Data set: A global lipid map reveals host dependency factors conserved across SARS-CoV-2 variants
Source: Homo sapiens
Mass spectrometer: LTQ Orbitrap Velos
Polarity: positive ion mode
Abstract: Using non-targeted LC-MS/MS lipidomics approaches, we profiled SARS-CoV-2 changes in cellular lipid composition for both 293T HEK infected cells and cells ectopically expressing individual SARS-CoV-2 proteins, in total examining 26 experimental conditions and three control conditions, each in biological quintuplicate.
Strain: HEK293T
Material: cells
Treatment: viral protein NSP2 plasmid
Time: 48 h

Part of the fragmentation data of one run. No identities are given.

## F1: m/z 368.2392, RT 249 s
167.1142 : 7.0%
206.2374 : 6.4%
214.1234 : 22.1%
236.1840 : 4.2%
247.1586 : 4.8%
286.2464 : 11.7%
293.2813 : 4.8%
294.1669 : 5.5%
308.2232 : 12.9%
309.3005 : 100.0%
327.0851 : 4.3%
333.3018 : 4.1%
350.3016 : 18.9%
351.2892 : 15.1%
359.7573 : 9.3%

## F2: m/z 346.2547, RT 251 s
118.1046 : 10.2%
200.1833 : 100.0%
264.1867 : 13.1%
284.3497 : 9.9%
285.3573 : 13.6%
311.2798 : 5.2%
328.3031 : 8.8%
329.3417 : 5.9%

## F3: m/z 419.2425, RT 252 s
127.0748 : 18.7%
148.9765 : 37.1%
151.1114 : 7.5%
180.9459 : 12.9%
199.0785 : 24.0%
213.0220 : 15.8%
233.1071 : 19.9%
265.3186 : 45.5%
269.0349 : 9.7%
275.0424 : 51.6%
277.2824 : 14.7%
293.2107 : 25.8%
319.1254 : 17.5%
331.1505 : 8.8%
345.2834 : 15.1%
359.2324 : 70.0%
361.0875 : 25.6%
363.2693 : 11.7%
365.2131 : 17.5%
374.7896 : 12.4%
378.9546 : 13.0%
380.8941 : 18.2%
383.2430 : 15.8%
387.9165 : 9.4%
400.2563 : 7.8%
401.1739 : 100.0%
402.1237 : 9.3%
403.2726 : 6.6%

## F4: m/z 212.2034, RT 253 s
70.0807 : 8.1%
72.0617 : 100.0%
116.1381 : 23.2%
126.1545 : 7.9%
136.1481 : 51.3%
141.1398 : 6.5%
152.1146 : 48.6%
153.1310 : 40.8%
155.9507 : 18.2%
166.1397 : 27.3%
197.0564 : 9.1%

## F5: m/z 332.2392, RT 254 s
153.1360 : 27.2%
157.0972 : 5.7%
158.1760 : 20.4%
175.0530 : 20.3%
200.1085 : 8.0%
203.0327 : 26.9%
213.1867 : 9.8%
228.1778 : 18.8%
240.2254 : 26.1%
250.2242 : 22.5%
262.1950 : 4.4%
272.2271 : 17.0%
273.9558 : 4.2%
292.1933 : 8.0%
296.1694 : 14.0%
304.2766 : 13.7%
313.6900 : 23.3%
314.2977 : 100.0%
315.2611 : 24.9%

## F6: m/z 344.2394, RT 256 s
118.0846 : 9.8%
200.0270 : 20.5%
241.2674 : 10.6%
262.2105 : 19.5%
263.2307 : 6.2%
264.2068 : 5.6%
265.2898 : 7.9%
282.2523 : 100.0%
283.2301 : 44.8%
286.2245 : 4.7%
325.4005 : 7.1%
326.3398 : 21.5%
327.1960 : 31.9%

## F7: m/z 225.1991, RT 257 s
100.1187 : 100.0%
101.1400 : 6.2%
113.1244 : 6.5%
140.0177 : 9.5%
180.1606 : 5.1%
189.1631 : 8.8%
197.2502 : 11.8%
207.1751 : 18.1%
208.2196 : 9.7%

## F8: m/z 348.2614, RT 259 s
118.1426 : 28.0%
119.1541 : 23.0%
201.1658 : 83.7%
218.0060 : 4.3%
229.1820 : 5.9%
254.1720 : 6.9%
263.1548 : 17.0%
264.2278 : 14.5%
265.2367 : 100.0%
306.0556 : 4.8%
330.3058 : 10.7%
331.2963 : 6.7%

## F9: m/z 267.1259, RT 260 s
71.1021 : 25.2%
82.9769 : 14.8%
107.0979 : 79.3%
123.1599 : 10.7%
135.1100 : 7.7%
140.0117 : 5.2%
149.0316 : 6.3%
154.1866 : 8.2%
159.1968 : 4.1%
161.0880 : 8.2%
179.1322 : 6.3%
193.2041 : 22.6%
201.0213 : 7.0%
207.1851 : 15.4%
209.0036 : 18.0%
210.1047 : 4.6%
211.1761 : 100.0%
221.1856 : 25.3%
223.2350 : 8.8%
231.2202 : 13.0%
235.2007 : 11.0%
236.1783 : 4.5%
239.2494 : 19.2%
249.1599 : 71.4%
250.1985 : 28.9%

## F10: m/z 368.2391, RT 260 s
177.2196 : 6.2%
268.2926 : 4.8%
309.2679 : 100.0%
310.1262 : 9.2%
315.2921 : 7.3%
323.1939 : 5.3%
327.2457 : 7.6%
349.3553 : 9.8%
350.2358 : 28.2%
351.2907 : 19.6%

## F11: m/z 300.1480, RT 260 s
102.0312 : 1.0%
163.1945 : 1.2%
167.1147 : 1.2%
168.2187 : 1.2%
239.2227 : 2.3%
254.8853 : 1.0%
263.2808 : 1.1%
300.1463 : 100.0%

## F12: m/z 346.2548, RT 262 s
118.0234 : 18.7%
200.1416 : 100.0%
226.2603 : 5.1%
264.2027 : 65.6%
284.3024 : 11.8%
285.3363 : 12.8%
